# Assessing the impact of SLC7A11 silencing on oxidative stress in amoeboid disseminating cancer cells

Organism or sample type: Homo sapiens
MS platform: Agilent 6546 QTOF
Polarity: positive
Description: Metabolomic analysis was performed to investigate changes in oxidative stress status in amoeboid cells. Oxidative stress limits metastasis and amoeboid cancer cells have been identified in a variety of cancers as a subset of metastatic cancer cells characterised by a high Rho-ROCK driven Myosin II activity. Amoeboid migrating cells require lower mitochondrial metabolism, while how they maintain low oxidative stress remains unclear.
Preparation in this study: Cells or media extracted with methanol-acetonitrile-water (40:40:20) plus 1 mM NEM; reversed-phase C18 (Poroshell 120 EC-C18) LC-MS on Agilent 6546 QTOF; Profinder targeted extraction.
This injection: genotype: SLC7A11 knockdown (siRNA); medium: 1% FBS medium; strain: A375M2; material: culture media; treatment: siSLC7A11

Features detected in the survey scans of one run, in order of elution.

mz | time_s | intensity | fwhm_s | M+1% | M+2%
120.276 | 474 | 8.5e3 | 10 | - | -
146.059 | 474 | 7.8e3 | 13 | - | -
418.876 | 474 | 7.5e3 | 26 | - | -
445.076 | 474 | 6.6e3 | 11 | - | -
440.858 | 474 | 6.5e3 | 14 | - | -
385.082 | 474 | 5.5e3 | 9 | - | -
320.078 | 475 | 1.6e4 | 7 | - | -
227.101 | 475 | 1.2e4 | 6 | - | -
485.354 | 475 | 1.1e4 | 5 | - | -
396.894 | 475 | 9.5e3 | 24 | - | -
118.071 | 475 | 8.6e3 | 12 | - | -
385.998 | 475 | 8.3e3 | 11 | - | -
249.083 | 475 | 8.1e3 | 6 | - | -
319.133 | 475 | 6.9e3 | 7 | - | -
385.241 | 475 | 6.9e3 | 6 | - | -
120.050 | 475 | 6.4e3 | 13 | - | -
204.032 | 476 | 4.1e4 | 11 | 13 | 11
383.189 | 476 | 3.6e4 | 5 | 21 | -
401.976 | 476 | 2.5e4 | 11 | 14 | -
405.171 | 476 | 1.8e4 | 6 | 28 | -
331.162 | 476 | 1.4e4 | 8 | 29 | -
590.085 | 476 | 1.4e4 | 5 | - | -
364.016 | 476 | 1.3e4 | 12 | 34 | 26
766.047 | 476 | 1.1e4 | 5 | - | -
458.120 | 476 | 9.1e3 | 10 | - | -
555.956 | 476 | 7.6e3 | 11 | - | -
572.134 | 476 | 7.5e3 | 9 | - | -
772.061 | 476 | 6.5e3 | 7 | - | -
192.031 | 476 | 6.4e3 | 12 | - | -
366.006 | 476 | 6.2e3 | 12 | - | -
375.113 | 476 | 6.2e3 | 9 | - | -
567.052 | 477 | 1.7e4 | 10 | - | -
148.074 | 477 | 1.4e4 | 12 | - | -
556.167 | 477 | 1.3e4 | 9 | 44 | -
417.942 | 477 | 1.3e4 | 12 | - | -
200.090 | 477 | 1.2e4 | 9 | - | -
578.151 | 477 | 1.1e4 | 8 | 25 | -
596.101 | 477 | 1.1e4 | 6 | 31 | -
589.034 | 477 | 1.1e4 | 9 | - | -
611.016 | 477 | 1.0e4 | 9 | - | -
583.018 | 477 | 8.6e3 | 9 | - | -
798.074 | 477 | 8.2e3 | 8 | - | -
531.083 | 477 | 7.0e3 | 9 | - | -
529.094 | 477 | 6.9e3 | 10 | 37 | -
788.027 | 477 | 6.3e3 | 14 | - | -
325.086 | 477 | 5.7e3 | 6 | - | -
397.108 | 478 | 2.1e4 | 9 | - | -
104.048 | 478 | 2.1e4 | 11 | - | -
101.037 | 478 | 2.1e4 | 11 | - | -
391.090 | 478 | 1.9e4 | 9 | 31 | -
535.190 | 478 | 1.8e4 | 9 | - | -
106.072 | 478 | 1.7e4 | 12 | - | -
584.167 | 478 | 1.1e4 | 9 | 31 | -
150.061 | 478 | 1.0e4 | 12 | - | -
102.052 | 478 | 1.0e4 | 12 | - | -
354.135 | 478 | 9.1e3 | 9 | - | -
462.841 | 478 | 6.7e3 | 9 | - | -
129.043 | 478 | 6.3e3 | 11 | - | -
451.139 | 479 | 1.5e4 | 4 | - | -
484.004 | 479 | 7.8e3 | 4 | - | -
675.933 | 479 | 7.1e3 | 7 | - | -
665.047 | 479 | 5.8e3 | 6 | - | -
407.163 | 480 | 2.6e4 | 4 | 31 | -
505.170 | 480 | 2.5e4 | 4 | - | -
116.033 | 480 | 1.8e4 | 5 | - | -
224.087 | 480 | 1.5e4 | 9 | - | -
495.117 | 480 | 1.5e4 | 9 | - | -
445.121 | 480 | 1.5e4 | 4 | - | -
160.095 | 480 | 1.4e4 | 5 | - | -
477.988 | 480 | 1.1e4 | 10 | - | -
451.213 | 480 | 1.1e4 | 6 | 26 | -
462.022 | 480 | 1.0e4 | 6 | - | -
113.059 | 480 | 9.2e3 | 5 | - | -
653.947 | 480 | 8.6e3 | 9 | - | -
156.100 | 480 | 8.5e3 | 6 | - | -
697.098 | 480 | 7.9e3 | 4 | - | -
112.074 | 480 | 7.6e3 | 8 | - | -
429.146 | 480 | 6.9e3 | 5 | - | -
174.111 | 480 | 6.5e3 | 5 | - | -
130.085 | 480 | 6.4e3 | 5 | - | -
342.046 | 480 | 6.0e3 | 12 | - | -
637.048 | 480 | 5.8e3 | 5 | - | -
616.000 | 480 | 5.7e3 | 8 | - | -
456.006 | 481 | 3.1e4 | 9 | 14 | -
499.153 | 481 | 1.7e4 | 4 | - | -
653.134 | 481 | 1.6e4 | 5 | 34 | -
418.048 | 481 | 1.5e4 | 9 | 27 | -
609.987 | 481 | 1.4e4 | 8 | - | -
440.039 | 481 | 1.3e4 | 6 | - | -
458.685 | 481 | 1.3e4 | 5 | 49 | -
467.690 | 481 | 1.2e4 | 5 | 70 | -
631.968 | 481 | 1.2e4 | 10 | - | -
675.113 | 481 | 1.2e4 | 5 | 21 | -
691.079 | 481 | 9.0e3 | 4 | - | -
200.057 | 481 | 7.8e3 | 8 | - | -
153.051 | 481 | 7.5e3 | 8 | - | -
512.150 | 481 | 7.4e3 | 10 | - | -
934.373 | 481 | 7.1e3 | 6 | - | -
496.185 | 481 | 6.5e3 | 10 | - | -
418.063 | 481 | 6.4e3 | 7 | - | -
420.039 | 481 | 6.3e3 | 9 | - | -
518.168 | 481 | 5.9e3 | 9 | - | -
128.001 | 482 | 2.1e4 | 9 | - | -
597.240 | 482 | 9.4e3 | 6 | - | -
176.090 | 482 | 7.0e3 | 7 | - | -
669.913 | 482 | 6.0e3 | 9 | - | -
150.076 | 483 | 1.6e4 | 5 | - | -
371.201 | 483 | 1.6e4 | 10 | 21 | -
174.147 | 483 | 8.1e3 | 5 | - | -
647.934 | 483 | 7.2e3 | 9 | - | -
217.102 | 483 | 5.6e3 | 25 | - | -
267.093 | 484 | 1.8e4 | 6 | - | -
474.699 | 484 | 8.2e3 | 4 | - | -
231.082 | 484 | 7.0e3 | 4 | - | -
471.106 | 484 | 6.3e3 | 7 | - | -
199.069 | 485 | 1.7e4 | 12 | 18 | -
471.972 | 485 | 1.3e4 | 10 | 17 | -
261.088 | 485 | 7.8e3 | 8 | - | -
192.062 | 485 | 7.6e3 | 9 | - | -
269.109 | 485 | 6.4e3 | 9 | - | -
183.147 | 485 | 6.1e3 | 4 | - | -
153.064 | 485 | 5.9e3 | 17 | - | -
405.171 | 486 | 2.3e4 | 6 | 26 | -
181.095 | 486 | 2.2e4 | 21 | 11 | -
204.037 | 486 | 1.4e4 | 7 | - | -
169.132 | 486 | 9.1e3 | 5 | - | -
307.093 | 486 | 7.6e3 | 5 | - | -
138.090 | 486 | 6.9e3 | 6 | - | -
595.255 | 486 | 6.1e3 | 5 | 39 | -
210.093 | 486 | 6.0e3 | 36 | - | -
329.075 | 487 | 9.3e3 | 5 | - | -
143.080 | 487 | 8.5e3 | 13 | - | -
302.157 | 487 | 8.2e3 | 5 | - | -
398.047 | 487 | 7.1e3 | 7 | - | -
155.080 | 487 | 6.7e3 | 7 | - | -
276.129 | 488 | 3.2e4 | 5 | - | -
273.093 | 488 | 6.4e3 | 8 | - | -
335.093 | 488 | 6.1e3 | 8 | - | -
202.015 | 489 | 2.5e4 | 6 | - | -
130.064 | 489 | 1.9e4 | 6 | - | -
253.079 | 489 | 1.3e4 | 7 | - | -
277.089 | 489 | 9.3e3 | 23 | - | -
247.073 | 489 | 8.6e3 | 9 | - | -
184.005 | 489 | 7.3e3 | 5 | - | -
291.036 | 489 | 6.5e3 | 5 | - | -
321.142 | 490 | 2.8e4 | 5 | 18 | -
102.090 | 490 | 2.2e4 | 7 | - | -
485.354 | 490 | 1.7e4 | 5 | 40 | -
249.121 | 490 | 1.6e4 | 9 | - | -
180.928 | 490 | 1.6e4 | 40 | - | -
122.059 | 490 | 1.1e4 | 9 | - | -
123.116 | 490 | 9.3e3 | 4 | - | -
341.129 | 490 | 9.1e3 | 15 | 18 | -
239.965 | 490 | 7.5e3 | 39 | - | -
250.150 | 490 | 6.6e3 | 5 | - | -
169.096 | 490 | 5.7e3 | 18 | - | -
195.120 | 491 | 9.5e3 | 9 | - | -
309.153 | 491 | 7.7e3 | 6 | - | -
200.927 | 491 | 5.7e3 | 39 | - | -
134.059 | 492 | 2.6e4 | 9 | 16 | 9
144.064 | 492 | 1.9e4 | 5 | - | -
126.935 | 492 | 1.1e4 | 21 | - | -
260.119 | 492 | 8.6e3 | 7 | - | -
275.100 | 492 | 8.2e3 | 13 | - | -
116.033 | 492 | 8.2e3 | 6 | - | -
395.141 | 492 | 5.9e3 | 8 | - | -
150.053 | 492 | 5.8e3 | 11 | - | -
151.061 | 493 | 2.6e4 | 9 | - | -
428.826 | 493 | 1.9e4 | 40 | - | -
106.064 | 493 | 1.3e4 | 9 | - | -
291.131 | 493 | 1.1e4 | 8 | 20 | -
123.067 | 493 | 9.9e3 | 9 | - | -
317.110 | 494 | 2.9e4 | 7 | 22 | -
247.106 | 494 | 1.4e4 | 9 | 18 | -
278.131 | 494 | 9.7e3 | 5 | 26 | -
160.074 | 494 | 8.0e3 | 11 | - | -
161.017 | 494 | 5.7e3 | 10 | - | -
102.925 | 495 | 3.0e4 | 40 | - | -
455.116 | 495 | 1.0e4 | 8 | 28 | -
109.942 | 495 | 8.6e3 | 39 | - | -
304.093 | 495 | 8.1e3 | 6 | - | -
198.939 | 496 | 1.7e4 | 40 | - | -
490.984 | 496 | 8.4e3 | 21 | 21 | -
248.064 | 496 | 7.3e3 | 7 | - | -
136.930 | 497 | 6.1e3 | 40 | - | -
394.107 | 498 | 1.5e4 | 7 | - | -
140.949 | 498 | 8.9e3 | 39 | - | -
218.909 | 498 | 6.0e3 | 39 | - | -
374.902 | 499 | 8.8e3 | 42 | - | -
258.167 | 499 | 8.2e3 | 8 | - | -
158.968 | 499 | 5.6e3 | 40 | - | -
118.946 | 500 | 6.2e3 | 25 | - | -
116.940 | 501 | 2.8e4 | 39 | - | -
144.101 | 501 | 1.3e4 | 17 | - | -
152.069 | 501 | 1.1e4 | 22 | - | -
141.101 | 501 | 9.3e3 | 5 | - | -
258.880 | 501 | 8.4e3 | 24 | - | -
566.841 | 501 | 6.5e3 | 42 | - | -
176.970 | 502 | 3.9e4 | 40 | - | -
102.942 | 502 | 5.8e3 | 25 | - | -
157.082 | 503 | 7.1e3 | 8 | - | -
588.821 | 503 | 7.0e3 | 28 | - | -
236.898 | 504 | 3.6e4 | 40 | - | -
413.138 | 504 | 1.5e4 | 5 | - | -
717.269 | 504 | 1.2e4 | 8 | 43 | -
218.888 | 504 | 9.6e3 | 27 | - | -
162.075 | 504 | 7.8e3 | 7 | - | -
110.007 | 504 | 6.4e3 | 24 | - | -
878.334 | 504 | 5.5e3 | 4 | - | -
291.131 | 505 | 1.5e4 | 7 | 23 | -
281.097 | 505 | 1.3e4 | 6 | - | -
309.142 | 505 | 1.0e4 | 7 | - | -
321.149 | 505 | 7.2e3 | 8 | - | -
341.132 | 505 | 6.2e3 | 5 | - | -
397.303 | 505 | 5.7e3 | 4 | - | -
100.111 | 506 | 3.9e4 | 11 | 11 | -
495.198 | 507 | 3.6e4 | 9 | 30 | 9
136.061 | 507 | 1.6e4 | 6 | - | -
397.205 | 508 | 3.4e4 | 6 | 22 | -
379.194 | 508 | 1.6e4 | 6 | 24 | -
140.001 | 508 | 1.4e4 | 7 | - | -
188.090 | 508 | 1.1e4 | 6 | - | -
215.138 | 508 | 1.1e4 | 5 | - | -
662.067 | 508 | 1.0e4 | 7 | 30 | -
298.094 | 508 | 9.2e3 | 5 | - | -
132.042 | 508 | 8.7e3 | 6 | - | -
142.085 | 508 | 8.2e3 | 5 | - | -
250.070 | 508 | 8.2e3 | 6 | - | -
169.132 | 508 | 6.3e3 | 5 | - | -
359.139 | 508 | 6.3e3 | 6 | - | -
656.052 | 509 | 3.8e4 | 6 | 21 | -
106.039 | 509 | 3.5e4 | 6 | - | -
177.062 | 509 | 2.9e4 | 7 | - | -
125.539 | 509 | 2.4e4 | 6 | - | -
130.049 | 509 | 2.4e4 | 10 | - | -
905.261 | 509 | 1.9e4 | 6 | 48 | -
486.107 | 509 | 1.7e4 | 7 | 28 | -
317.073 | 509 | 1.7e4 | 7 | - | -
640.084 | 509 | 1.3e4 | 7 | 35 | -
186.005 | 509 | 1.3e4 | 6 | - | -
832.015 | 509 | 1.2e4 | 7 | 28 | -
119.035 | 509 | 1.2e4 | 7 | - | -
618.105 | 509 | 1.1e4 | 7 | 39 | -
108.054 | 509 | 1.0e4 | 6 | - | -
678.033 | 509 | 1.0e4 | 8 | 35 | -
102.054 | 509 | 9.9e3 | 7 | - | -
148.059 | 509 | 9.3e3 | 7 | - | -
693.998 | 509 | 9.0e3 | 7 | 26 | -
159.034 | 509 | 8.8e3 | 5 | - | -
399.915 | 509 | 8.4e3 | 7 | - | -
178.070 | 509 | 8.2e3 | 6 | - | -
269.111 | 509 | 8.0e3 | 8 | - | -
869.961 | 509 | 7.7e3 | 7 | - | -
419.186 | 509 | 7.0e3 | 7 | - | -
794.068 | 509 | 6.8e3 | 7 | - | -
134.052 | 509 | 6.6e3 | 7 | - | -
700.013 | 509 | 6.6e3 | 7 | - | -
267.095 | 509 | 6.1e3 | 6 | - | -
684.046 | 509 | 6.0e3 | 8 | - | -
200.552 | 509 | 5.9e3 | 6 | - | -
167.995 | 509 | 5.8e3 | 8 | - | -
277.114 | 510 | 3.4e4 | 6 | 18 | -
255.132 | 510 | 1.3e4 | 6 | 17 | -
290.100 | 510 | 1.3e4 | 6 | 25 | -
853.991 | 510 | 8.6e3 | 7 | - | -
148.551 | 510 | 8.3e3 | 7 | - | -
294.104 | 510 | 7.0e3 | 8 | - | -
209.136 | 510 | 5.9e3 | 7 | - | -
306.189 | 511 | 1.2e4 | 5 | - | -
293.109 | 511 | 8.9e3 | 8 | - | -
476.202 | 511 | 7.8e3 | 5 | - | -
121.990 | 511 | 7.8e3 | 11 | - | -
275.108 | 512 | 1.5e4 | 11 | - | -
156.064 | 512 | 1.0e4 | 38 | - | -
333.153 | 512 | 6.9e3 | 4 | - | -
367.146 | 512 | 5.7e3 | 9 | - | -
255.095 | 513 | 4.0e4 | 34 | 15 | -
293.042 | 513 | 2.2e4 | 36 | - | -
469.004 | 513 | 1.6e4 | 35 | 23 | -
299.059 | 513 | 1.5e4 | 38 | 16 | -
506.952 | 514 | 6.9e3 | 29 | - | -
249.155 | 515 | 2.9e4 | 8 | 13 | -
246.933 | 516 | 1.1e4 | 41 | - | -
130.064 | 516 | 6.8e3 | 9 | - | -
118.927 | 516 | 6.7e3 | 39 | - | -
261.142 | 517 | 2.0e4 | 6 | 21 | 29
132.101 | 517 | 1.7e4 | 4 | - | -
106.064 | 517 | 1.1e4 | 4 | - | -
218.938 | 517 | 1.0e4 | 41 | - | -
126.127 | 517 | 7.3e3 | 7 | - | -
282.891 | 517 | 7.3e3 | 12 | - | -
236.908 | 517 | 6.5e3 | 14 | - | -
279.684 | 517 | 6.5e3 | 5 | - | -
283.124 | 517 | 6.2e3 | 6 | - | -
765.563 | 517 | 5.6e3 | 5 | 69 | -
244.116 | 517 | 5.5e3 | 5 | - | -
124.074 | 518 | 2.4e4 | 5 | - | -
298.868 | 518 | 1.3e4 | 12 | - | -
214.927 | 518 | 1.3e4 | 6 | - | -
117.930 | 518 | 1.3e4 | 11 | - | -
585.369 | 518 | 1.1e4 | 5 | - | -
170.079 | 518 | 9.7e3 | 5 | - | -
450.808 | 518 | 7.8e3 | 12 | - | -
339.151 | 518 | 5.8e3 | 7 | - | -
304.885 | 518 | 5.7e3 | 15 | - | -
184.074 | 519 | 2.4e4 | 4 | - | -
202.084 | 519 | 2.0e4 | 4 | - | -
156.079 | 519 | 9.3e3 | 4 | - | -
438.196 | 519 | 5.6e3 | 8 | - | -
226.105 | 521 | 7.1e3 | 5 | - | -
174.877 | 521 | 6.6e3 | 16 | - | -
242.915 | 522 | 2.0e4 | 7 | - | -
164.088 | 522 | 1.3e4 | 14 | - | -
202.923 | 522 | 1.3e4 | 13 | - | -
434.842 | 522 | 1.2e4 | 15 | - | -
252.863 | 522 | 1.1e4 | 11 | - | -
455.941 | 522 | 8.4e3 | 6 | - | -
607.879 | 522 | 7.1e3 | 6 | - | -
450.115 | 522 | 6.6e3 | 5 | - | -
110.974 | 522 | 6.0e3 | 20 | - | -
284.008 | 523 | 4.0e4 | 5 | 27 | -
135.969 | 523 | 3.9e4 | 10 | - | -
109.012 | 523 | 3.4e4 | 7 | 16 | 15
152.054 | 523 | 2.4e4 | 9 | 16 | 19
276.019 | 523 | 2.2e4 | 5 | 33 | -
377.993 | 523 | 2.0e4 | 6 | 24 | 20
166.016 | 523 | 1.7e4 | 11 | - | -
337.134 | 523 | 1.7e4 | 4 | - | -
383.127 | 523 | 1.6e4 | 8 | - | -
246.024 | 523 | 1.3e4 | 11 | - | -
613.013 | 523 | 1.3e4 | 5 | - | -
150.039 | 523 | 1.2e4 | 11 | - | -
122.044 | 523 | 1.2e4 | 12 | - | -
461.957 | 523 | 1.2e4 | 5 | - | -
152.037 | 523 | 1.2e4 | 11 | - | -
551.043 | 523 | 1.2e4 | 5 | - | -
591.913 | 523 | 1.1e4 | 6 | - | -
310.018 | 523 | 9.2e3 | 5 | - | -
418.876 | 523 | 8.5e3 | 8 | - | -
409.941 | 523 | 7.9e3 | 5 | - | -
353.099 | 523 | 7.9e3 | 10 | - | -
597.036 | 523 | 7.7e3 | 4 | - | -
456.824 | 523 | 7.4e3 | 17 | - | -
399.987 | 523 | 7.2e3 | 5 | - | -
141.038 | 523 | 6.7e3 | 8 | - | -
264.897 | 523 | 6.7e3 | 9 | - | -
613.893 | 523 | 6.6e3 | 5 | - | -
353.979 | 524 | 3.7e4 | 11 | 12 | -
196.035 | 524 | 3.2e4 | 8 | 9 | 11
140.069 | 524 | 2.8e4 | 11 | - | -
529.062 | 524 | 2.5e4 | 6 | 23 | -
164.000 | 524 | 2.4e4 | 10 | - | -
569.931 | 524 | 1.6e4 | 7 | - | -
742.971 | 524 | 1.5e4 | 6 | 29 | -
212.075 | 524 | 1.4e4 | 7 | 24 | -
198.059 | 524 | 1.3e4 | 10 | 24 | -
258.004 | 524 | 1.2e4 | 5 | - | -
100.027 | 524 | 1.1e4 | 12 | - | -
124.060 | 524 | 1.0e4 | 10 | - | -
396.893 | 524 | 1.0e4 | 10 | - | -
122.027 | 524 | 9.9e3 | 9 | - | -
515.073 | 524 | 9.2e3 | 7 | - | -
442.143 | 524 | 8.9e3 | 5 | - | -
585.898 | 524 | 8.9e3 | 13 | 21 | -
338.002 | 524 | 8.6e3 | 12 | 36 | -
375.982 | 524 | 7.3e3 | 11 | - | -
138.021 | 524 | 7.2e3 | 13 | - | -
136.006 | 524 | 6.4e3 | 9 | - | -
387.961 | 524 | 6.3e3 | 11 | - | -
547.952 | 525 | 1.9e4 | 7 | 12 | -
430.149 | 525 | 1.7e4 | 5 | - | -
169.064 | 525 | 1.5e4 | 9 | 30 | -
120.011 | 525 | 1.3e4 | 11 | - | -
598.054 | 525 | 1.1e4 | 10 | - | -
451.067 | 525 | 7.2e3 | 6 | - | -
275.157 | 525 | 6.2e3 | 6 | - | -
541.210 | 526 | 2.9e4 | 7 | 44 | 28
122.070 | 526 | 2.7e4 | 6 | - | -
562.089 | 526 | 1.3e4 | 8 | 33 | -
771.096 | 526 | 1.2e4 | 9 | 39 | -
456.951 | 526 | 1.0e4 | 10 | - | -
614.024 | 526 | 9.9e3 | 10 | - | -
123.078 | 526 | 9.5e3 | 4 | - | -
755.119 | 526 | 9.1e3 | 7 | 37 | 31
475.129 | 526 | 8.0e3 | 6 | - | -
200.019 | 526 | 7.2e3 | 9 | - | -
253.110 | 526 | 6.2e3 | 6 | - | -
594.967 | 527 | 1.6e4 | 7 | 24 | -
127.065 | 527 | 1.5e4 | 13 | - | -
297.140 | 527 | 9.2e3 | 5 | - | -
469.112 | 527 | 5.6e3 | 8 | - | -
397.205 | 527 | 5.5e3 | 11 | - | -
576.077 | 528 | 2.7e4 | 8 | 24 | -
419.005 | 528 | 2.6e4 | 7 | 20 | -
623.093 | 528 | 2.1e4 | 6 | 31 | -
431.164 | 528 | 1.9e4 | 6 | 35 | -
604.203 | 528 | 1.5e4 | 6 | 31 | -
243.051 | 528 | 1.4e4 | 7 | - | -
635.241 | 528 | 1.2e4 | 6 | 62 | -
105.044 | 528 | 1.2e4 | 8 | - | -
